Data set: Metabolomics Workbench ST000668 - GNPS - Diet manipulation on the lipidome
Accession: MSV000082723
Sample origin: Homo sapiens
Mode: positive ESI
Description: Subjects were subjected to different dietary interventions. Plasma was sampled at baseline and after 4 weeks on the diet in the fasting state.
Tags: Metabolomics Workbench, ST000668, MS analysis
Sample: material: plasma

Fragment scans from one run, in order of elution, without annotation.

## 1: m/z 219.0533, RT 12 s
56.964 / 20%, 71.949 / 9%, 98.969 / 71%, 116.980 / 45%, 118.078 / 5%, 133.091 / 4%, 134.988 / 33%, 158.985 / 3%, 159.020 / 17%, 176.996 / 27%, 177.033 / 100%, 195.006 / 71%, 195.042 / 85%, 203.130 / 20%, 203.151 / 4%

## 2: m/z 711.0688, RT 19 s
177.032 / 15%, 179.029 / 11%, 283.032 / 10%, 285.029 / 14%, 287.026 / 3%, 336.033 / 51%, 338.030 / 100%, 340.027 / 37%, 391.030 / 7%, 393.027 / 3%, 442.033 / 4%, 444.029 / 18%, 446.025 / 12%, 497.029 / 7%, 499.025 / 7%

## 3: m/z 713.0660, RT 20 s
177.043 / 10%, 179.040 / 11%, 283.049 / 6%, 285.046 / 15%, 287.043 / 8%, 336.053 / 27%, 338.050 / 100%, 340.047 / 78%, 342.044 / 14%, 391.052 / 9%, 393.049 / 11%, 395.044 / 3%, 444.056 / 19%, 446.053 / 32%, 448.049 / 13%, 497.057 / 6%, 499.055 / 16%, 501.052 / 10%, 552.059 / 4%, 553.057 / 3%, 660.059 / 4%, 713.064 / 16%

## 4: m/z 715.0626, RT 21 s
177.042 / 8%, 179.040 / 13%, 181.036 / 5%, 283.048 / 3%, 285.046 / 12%, 287.043 / 12%, 289.039 / 3%, 336.052 / 11%, 338.049 / 67%, 340.047 / 100%, 342.044 / 41%, 344.040 / 4%, 391.052 / 5%, 393.049 / 10%, 395.045 / 7%, 444.054 / 7%, 446.052 / 25%, 448.049 / 25%, 450.045 / 6%, 499.054 / 9%, 501.052 / 14%, 503.048 / 5%, 554.055 / 3%, 662.058 / 3%, 715.060 / 18%

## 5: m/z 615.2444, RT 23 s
112.897 / 5%, 114.894 / 6%, 136.937 / 5%, 136.946 / 3%, 162.112 / 20%, 178.922 / 6%, 186.994 / 4%, 202.969 / 25%, 203.052 / 9%, 244.953 / 4%, 254.852 / 4%, 260.927 / 100%, 261.133 / 3%, 268.830 / 6%, 270.829 / 3%, 276.902 / 4%, 286.973 / 3%, 292.874 / 7%, 294.872 / 4%, 342.929 / 6%, 434.838 / 4%, 450.804 / 5%, 450.975 / 6%, 533.008 / 3%, 615.241 / 8%

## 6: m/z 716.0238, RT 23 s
136.938 / 12%, 162.113 / 9%, 202.969 / 23%, 203.053 / 8%, 204.970 / 4%, 218.941 / 17%, 220.940 / 5%, 222.986 / 5%, 234.915 / 12%, 244.957 / 5%, 260.925 / 100%, 261.131 / 6%, 270.824 / 8%, 276.900 / 20%, 278.897 / 14%, 284.971 / 12%, 286.971 / 12%, 292.874 / 21%, 294.869 / 30%, 300.944 / 14%, 316.915 / 23%, 318.933 / 5%, 342.933 / 7%, 434.833 / 6%, 458.870 / 6%, 480.917 / 11%, 516.826 / 10%, 614.978 / 5%, 615.003 / 8%, 615.246 / 5%, 615.292 / 9%, 617.814 / 6%, 617.986 / 5%, 667.881 / 4%, 667.989 / 11%, 716.022 / 6%

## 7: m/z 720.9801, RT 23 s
114.892 / 13%, 136.940 / 21%, 202.969 / 21%, 218.944 / 33%, 234.916 / 23%, 260.928 / 91%, 268.831 / 17%, 270.828 / 15%, 276.900 / 27%, 278.897 / 48%, 284.971 / 12%, 286.972 / 14%, 292.875 / 67%, 294.873 / 100%, 300.945 / 32%, 316.922 / 33%, 318.919 / 11%, 332.894 / 16%, 400.919 / 10%, 434.834 / 12%, 440.901 / 12%, 442.906 / 20%, 458.879 / 39%, 472.860 / 10%, 480.921 / 15%, 524.739 / 11%, 532.986 / 14%, 538.884 / 18%, 540.880 / 66%, 556.857 / 55%, 562.927 / 15%, 564.928 / 11%, 615.239 / 10%, 622.884 / 36%, 638.854 / 10%, 715.993 / 27%

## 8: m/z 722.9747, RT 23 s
136.940 / 21%, 218.942 / 29%, 234.915 / 24%, 260.928 / 40%, 276.900 / 22%, 278.898 / 44%, 284.974 / 11%, 292.874 / 48%, 294.872 / 100%, 296.871 / 16%, 300.944 / 41%, 302.943 / 16%, 316.917 / 42%, 318.916 / 19%, 332.892 / 14%, 334.894 / 12%, 382.943 / 12%, 398.919 / 13%, 442.741 / 15%, 442.906 / 18%, 458.881 / 44%, 464.955 / 13%, 474.853 / 15%, 480.928 / 17%, 524.737 / 11%, 538.885 / 14%, 540.878 / 60%, 554.855 / 12%, 556.856 / 48%, 558.854 / 15%, 562.924 / 16%, 578.903 / 16%, 614.823 / 13%, 622.885 / 26%, 624.886 / 14%, 720.860 / 79%

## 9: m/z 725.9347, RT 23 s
136.939 / 30%, 218.942 / 46%, 234.917 / 35%, 260.927 / 26%, 276.901 / 23%, 278.899 / 29%, 292.875 / 55%, 294.872 / 96%, 296.868 / 15%, 300.944 / 43%, 308.847 / 18%, 316.918 / 61%, 332.892 / 32%, 398.920 / 16%, 414.902 / 20%, 442.904 / 26%, 458.881 / 36%, 464.952 / 15%, 474.846 / 19%, 480.923 / 31%, 496.899 / 29%, 540.883 / 47%, 542.888 / 20%, 556.849 / 34%, 558.859 / 25%, 578.902 / 16%, 594.885 / 16%, 622.893 / 25%, 623.135 / 17%, 624.885 / 15%, 670.796 / 18%, 715.974 / 15%, 716.191 / 20%, 720.695 / 17%, 720.857 / 100%, 722.859 / 45%

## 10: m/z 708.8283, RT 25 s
136.939 / 24%, 218.942 / 36%, 234.916 / 70%, 276.902 / 9%, 284.971 / 15%, 292.875 / 68%, 300.946 / 17%, 308.850 / 12%, 316.920 / 82%, 318.918 / 6%, 332.893 / 81%, 334.892 / 8%, 374.878 / 6%, 414.896 / 50%, 430.872 / 11%, 440.904 / 7%, 448.977 / 11%, 456.884 / 10%, 464.953 / 8%, 472.855 / 29%, 480.925 / 11%, 488.827 / 14%, 496.900 / 13%, 512.875 / 89%, 528.848 / 19%, 530.981 / 7%, 538.888 / 13%, 570.834 / 44%, 578.898 / 6%, 594.884 / 7%, 610.850 / 100%, 620.892 / 12%, 621.216 / 12%, 668.806 / 27%, 676.877 / 8%, 708.824 / 43%

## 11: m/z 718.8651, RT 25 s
136.940 / 20%, 218.941 / 33%, 234.917 / 89%, 276.900 / 12%, 284.970 / 11%, 292.876 / 39%, 300.946 / 14%, 308.851 / 11%, 316.919 / 98%, 332.893 / 91%, 334.895 / 12%, 390.853 / 7%, 414.897 / 50%, 430.871 / 12%, 440.906 / 7%, 456.881 / 13%, 472.851 / 17%, 480.927 / 11%, 488.832 / 11%, 496.897 / 12%, 498.895 / 7%, 512.871 / 75%, 528.847 / 14%, 530.980 / 9%, 538.883 / 25%, 554.858 / 13%, 562.930 / 8%, 564.935 / 7%, 570.830 / 29%, 578.905 / 15%, 610.849 / 100%, 620.886 / 11%, 660.905 / 8%, 668.807 / 20%, 708.824 / 43%, 718.859 / 23%

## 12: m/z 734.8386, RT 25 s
136.939 / 19%, 218.942 / 33%, 234.916 / 66%, 236.914 / 13%, 276.901 / 29%, 292.876 / 82%, 300.945 / 40%, 316.919 / 90%, 318.918 / 11%, 332.895 / 73%, 398.926 / 13%, 414.894 / 51%, 440.908 / 25%, 456.878 / 36%, 464.954 / 10%, 472.855 / 32%, 480.927 / 25%, 482.924 / 14%, 488.829 / 15%, 496.903 / 25%, 512.872 / 83%, 528.852 / 20%, 538.890 / 37%, 554.854 / 45%, 562.928 / 16%, 570.829 / 29%, 578.902 / 18%, 586.808 / 12%, 610.849 / 100%, 620.886 / 25%, 636.849 / 23%, 662.900 / 12%, 668.818 / 13%, 708.824 / 45%, 718.864 / 23%, 734.832 / 45%

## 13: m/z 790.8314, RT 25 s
136.939 / 11%, 218.942 / 26%, 234.917 / 45%, 276.901 / 8%, 292.876 / 27%, 300.945 / 17%, 316.920 / 100%, 318.918 / 5%, 332.893 / 59%, 398.923 / 14%, 414.895 / 52%, 430.870 / 7%, 456.881 / 13%, 472.854 / 13%, 480.927 / 10%, 496.898 / 57%, 498.899 / 4%, 512.872 / 84%, 528.849 / 10%, 538.884 / 13%, 554.856 / 16%, 562.925 / 6%, 570.833 / 14%, 578.902 / 8%, 594.877 / 73%, 595.879 / 4%, 596.876 / 5%, 610.851 / 93%, 626.821 / 5%, 636.860 / 4%, 668.804 / 8%, 692.852 / 35%, 708.825 / 17%, 718.865 / 12%, 734.836 / 22%, 790.828 / 82%

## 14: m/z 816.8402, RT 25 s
136.940 / 10%, 218.942 / 24%, 234.916 / 40%, 292.875 / 14%, 300.943 / 12%, 316.920 / 100%, 332.894 / 55%, 398.921 / 18%, 414.897 / 35%, 430.871 / 7%, 440.907 / 4%, 456.881 / 10%, 472.855 / 8%, 480.925 / 6%, 482.926 / 5%, 496.900 / 43%, 512.872 / 57%, 528.846 / 7%, 538.889 / 9%, 554.848 / 7%, 554.867 / 6%, 570.833 / 7%, 578.898 / 9%, 580.896 / 5%, 594.875 / 58%, 610.848 / 61%, 620.886 / 4%, 621.202 / 4%, 626.819 / 5%, 636.858 / 9%, 668.808 / 6%, 692.851 / 19%, 708.835 / 12%, 718.862 / 10%, 734.831 / 13%, 790.831 / 59%

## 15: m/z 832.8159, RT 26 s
136.940 / 10%, 218.942 / 28%, 234.917 / 43%, 276.899 / 14%, 292.875 / 48%, 300.946 / 28%, 316.919 / 95%, 318.924 / 10%, 332.892 / 66%, 398.921 / 22%, 414.895 / 52%, 430.873 / 10%, 456.880 / 29%, 472.853 / 28%, 480.923 / 19%, 496.898 / 66%, 512.874 / 83%, 528.842 / 10%, 538.883 / 20%, 554.859 / 35%, 570.832 / 17%, 578.904 / 12%, 594.877 / 81%, 610.846 / 100%, 620.863 / 11%, 636.859 / 26%, 652.835 / 21%, 660.906 / 10%, 668.811 / 13%, 692.846 / 32%, 708.822 / 11%, 718.860 / 20%, 734.838 / 37%, 790.825 / 86%, 816.837 / 31%, 832.820 / 52%

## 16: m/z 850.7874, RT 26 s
234.917 / 51%, 276.902 / 25%, 292.876 / 96%, 294.872 / 31%, 300.946 / 25%, 316.920 / 100%, 332.896 / 66%, 398.923 / 28%, 414.898 / 61%, 456.880 / 48%, 472.856 / 66%, 480.928 / 27%, 496.900 / 77%, 512.876 / 78%, 538.873 / 19%, 554.857 / 64%, 562.928 / 22%, 570.826 / 34%, 572.830 / 22%, 578.897 / 18%, 594.880 / 86%, 610.835 / 22%, 610.857 / 60%, 636.854 / 32%, 652.829 / 33%, 654.839 / 19%, 670.807 / 20%, 670.841 / 19%, 692.855 / 48%, 718.866 / 36%, 734.840 / 50%, 750.820 / 21%, 790.832 / 87%, 816.847 / 26%, 832.821 / 80%, 850.782 / 60%

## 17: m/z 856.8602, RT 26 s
218.943 / 15%, 234.917 / 18%, 292.876 / 15%, 294.874 / 12%, 300.947 / 21%, 316.920 / 60%, 332.897 / 24%, 398.922 / 17%, 414.898 / 23%, 456.885 / 12%, 464.951 / 7%, 472.857 / 11%, 474.856 / 7%, 480.928 / 38%, 496.899 / 40%, 512.872 / 24%, 554.858 / 16%, 556.852 / 8%, 562.934 / 15%, 570.829 / 9%, 572.834 / 8%, 578.903 / 48%, 594.874 / 35%, 610.853 / 24%, 636.864 / 10%, 652.836 / 9%, 660.906 / 20%, 676.881 / 25%, 692.852 / 15%, 734.843 / 14%, 752.810 / 9%, 758.881 / 30%, 790.829 / 32%, 832.814 / 22%, 850.792 / 24%, 856.858 / 100%

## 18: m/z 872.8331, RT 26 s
136.942 / 7%, 218.943 / 23%, 234.917 / 25%, 292.877 / 12%, 300.946 / 34%, 316.919 / 100%, 332.894 / 32%, 398.921 / 27%, 414.897 / 31%, 464.951 / 7%, 472.851 / 9%, 480.925 / 59%, 496.898 / 83%, 512.875 / 41%, 554.855 / 10%, 562.927 / 18%, 570.836 / 9%, 572.831 / 7%, 578.902 / 77%, 594.876 / 81%, 610.847 / 28%, 652.831 / 10%, 654.833 / 8%, 660.907 / 26%, 676.877 / 58%, 692.849 / 29%, 708.825 / 7%, 734.830 / 14%, 752.805 / 14%, 758.879 / 39%, 774.852 / 36%, 790.834 / 16%, 832.807 / 8%, 850.786 / 19%, 856.858 / 82%, 872.836 / 84%

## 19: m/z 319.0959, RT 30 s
136.940 / 100%, 138.938 / 24%, 177.044 / 3%, 203.150 / 4%, 218.941 / 20%, 219.175 / 11%, 220.943 / 4%, 236.913 / 3%, 319.092 / 32%

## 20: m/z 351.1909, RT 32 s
133.066 / 10%, 133.099 / 24%, 149.129 / 7%, 151.150 / 39%, 175.148 / 66%, 193.158 / 70%, 211.167 / 53%, 228.194 / 74%, 229.177 / 5%, 250.175 / 81%, 250.210 / 5%, 266.150 / 100%

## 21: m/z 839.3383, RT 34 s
425.136 / 26%, 437.191 / 4%, 453.166 / 100%, 473.262 / 4%, 521.307 / 7%, 839.337 / 13%

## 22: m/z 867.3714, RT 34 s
425.134 / 3%, 451.723 / 4%, 453.165 / 100%, 454.057 / 10%, 454.244 / 6%, 454.379 / 7%, 454.410 / 6%, 454.556 / 18%, 454.720 / 12%, 454.880 / 7%, 455.057 / 6%, 867.367 / 39%

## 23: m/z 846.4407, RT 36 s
119.086 / 13%, 135.080 / 4%, 281.138 / 12%, 415.209 / 100%, 432.236 / 57%, 846.439 / 40%

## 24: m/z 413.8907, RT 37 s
143.048 / 5%, 159.045 / 4%, 171.042 / 13%, 173.062 / 4%, 201.054 / 69%, 286.142 / 100%, 339.267 / 4%, 357.277 / 39%, 375.290 / 4%, 410.165 / 7%, 410.326 / 8%

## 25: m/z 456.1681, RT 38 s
119.085 / 22%, 120.089 / 15%, 135.080 / 21%, 136.083 / 12%, 281.138 / 5%, 282.144 / 6%, 416.214 / 100%, 433.239 / 8%, 456.168 / 42%

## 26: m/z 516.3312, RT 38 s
102.128 / 36%, 135.079 / 5%, 281.139 / 4%, 282.141 / 7%, 416.212 / 100%, 433.240 / 11%, 456.166 / 73%, 516.329 / 23%

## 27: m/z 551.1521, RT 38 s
136.085 / 3%, 281.135 / 3%, 282.140 / 5%, 416.212 / 100%, 433.239 / 12%, 453.163 / 71%, 456.167 / 94%, 516.279 / 3%, 516.329 / 37%

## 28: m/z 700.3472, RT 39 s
201.054 / 3%, 286.143 / 100%, 416.212 / 8%, 453.165 / 11%, 456.168 / 7%, 541.392 / 4%, 558.420 / 11%, 599.435 / 5%, 616.462 / 18%, 637.390 / 42%, 700.343 / 4%

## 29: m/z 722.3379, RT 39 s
201.054 / 6%, 286.144 / 100%, 416.213 / 4%, 437.193 / 41%, 453.167 / 7%, 456.170 / 4%, 516.327 / 3%, 558.419 / 5%, 599.437 / 4%, 616.465 / 12%, 637.388 / 28%, 700.347 / 3%

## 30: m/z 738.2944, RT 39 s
286.143 / 45%, 416.211 / 3%, 437.193 / 51%, 453.167 / 100%, 558.420 / 4%, 616.460 / 9%, 637.389 / 20%, 700.340 / 3%, 722.328 / 3%

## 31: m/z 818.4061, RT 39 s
119.085 / 5%, 286.143 / 19%, 387.184 / 5%, 415.210 / 24%, 432.237 / 13%, 437.193 / 29%, 453.167 / 100%, 616.459 / 5%, 637.392 / 11%, 818.416 / 4%

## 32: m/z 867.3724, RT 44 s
451.720 / 3%, 453.164 / 100%, 454.057 / 3%, 454.243 / 5%, 454.380 / 3%, 454.555 / 14%, 454.720 / 4%, 454.880 / 3%, 867.366 / 36%

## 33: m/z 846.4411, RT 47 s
119.086 / 10%, 281.138 / 8%, 415.210 / 100%, 432.238 / 44%, 846.442 / 21%

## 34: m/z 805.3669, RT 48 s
313.119 / 11%, 369.183 / 6%, 391.163 / 5%, 437.193 / 100%, 805.365 / 21%

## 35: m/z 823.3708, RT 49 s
409.172 / 10%, 437.193 / 100%, 453.166 / 4%, 455.167 / 6%, 805.365 / 11%, 823.375 / 26%

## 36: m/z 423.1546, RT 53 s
175.017 / 2%, 176.021 / 1%, 219.176 / 1%, 227.056 / 1%, 235.071 / 1%, 265.158 / 1%, 293.036 / 2%, 294.037 / 2%, 321.046 / 1%, 341.212 / 1%, 344.080 / 1%, 346.020 / 3%, 349.093 / 4%, 350.099 / 12%, 360.292 / 1%, 377.131 / 1%, 396.961 / 1%, 405.159 / 1%, 406.161 / 13%, 406.191 / 1%, 406.298 / 2%, 406.948 / 1%, 423.156 / 100%

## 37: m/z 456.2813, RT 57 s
59.062 / 4%, 88.113 / 4%, 156.138 / 4%, 263.127 / 12%, 375.326 / 4%, 397.200 / 37%, 403.317 / 5%, 414.231 / 9%, 421.330 / 8%, 439.340 / 7%, 442.257 / 100%, 456.278 / 24%

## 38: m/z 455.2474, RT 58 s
59.062 / 100%, 402.303 / 5%, 419.361 / 4%, 420.320 / 4%, 437.340 / 6%, 438.351 / 6%

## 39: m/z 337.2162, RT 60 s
55.058 / 3%, 59.063 / 12%, 115.056 / 6%, 116.053 / 2%, 117.069 / 11%, 119.086 / 6%, 120.086 / 3%, 128.062 / 5%, 131.084 / 7%, 132.089 / 6%, 133.060 / 16%, 133.069 / 5%, 139.111 / 3%, 157.105 / 9%, 166.099 / 5%, 187.110 / 10%, 294.962 / 10%, 302.219 / 40%, 337.213 / 100%

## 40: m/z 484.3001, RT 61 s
88.113 / 6%, 119.086 / 5%, 133.064 / 6%, 133.086 / 3%, 135.079 / 7%, 263.126 / 5%, 264.128 / 9%, 279.231 / 3%, 281.136 / 14%, 327.202 / 7%, 389.341 / 5%, 395.333 / 4%, 398.202 / 18%, 403.356 / 20%, 413.342 / 22%, 415.210 / 100%, 415.278 / 3%, 415.302 / 3%, 421.364 / 4%, 431.348 / 32%, 449.359 / 35%, 467.370 / 45%, 484.304 / 19%
